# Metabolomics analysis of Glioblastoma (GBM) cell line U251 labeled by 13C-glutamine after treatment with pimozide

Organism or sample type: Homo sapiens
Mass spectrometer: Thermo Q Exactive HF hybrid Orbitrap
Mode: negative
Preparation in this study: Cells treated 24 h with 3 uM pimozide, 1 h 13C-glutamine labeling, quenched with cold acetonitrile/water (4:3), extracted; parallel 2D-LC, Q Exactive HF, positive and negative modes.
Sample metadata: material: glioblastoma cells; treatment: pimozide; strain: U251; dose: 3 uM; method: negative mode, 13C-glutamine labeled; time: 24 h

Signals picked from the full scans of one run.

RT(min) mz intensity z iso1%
3.68 191.020 6.7e5 1 9
3.69 304.056 1.9e5 - -
3.70 358.018 1.9e5 - -
3.70 240.051 6.6e5 1 12
3.70 418.979 1.8e5 - -
3.70 205.036 3.2e5 - -
3.70 110.025 2.2e5 - -
3.71 419.987 5.2e5 1 24
3.71 325.078 2.8e5 1 6
3.72 175.025 3.7e5 - -
3.72 173.009 1.8e5 - -
3.77 118.924 1.7e5 - -
3.77 144.923 8.7e5 - -
3.79 115.921 7.5e5 - -
3.82 204.043 3.0e5 1 10
3.83 169.070 2.0e5 - -
3.85 150.056 2.4e5 - -
3.85 276.017 3.2e5 - -
3.85 198.075 7.7e5 1 9
3.87 162.023 7.4e5 - -
3.87 213.010 3.3e5 - -
3.94 290.928 4.3e5 - -
3.94 292.925 4.0e5 1 10
3.95 303.083 1.5e6 1 13
3.95 235.075 2.3e5 - -
3.95 285.072 2.3e5 - -
3.95 217.119 1.7e5 - -
3.95 173.926 1.7e5 - -
3.97 149.994 1.1e6 1 6
4.00 139.002 2.2e5 - -
4.04 130.051 1.1e6 - -
4.05 253.083 3.9e5 - -
4.06 96.960 5.6e5 - -
4.07 238.025 2.9e5 - -
4.07 124.955 2.2e5 - -
4.07 98.949 3.2e5 - -
4.08 248.054 1.0e6 1 12
4.08 383.122 2.6e5 1 22
4.08 200.998 1.7e5 - -
4.09 180.989 2.7e5 - -
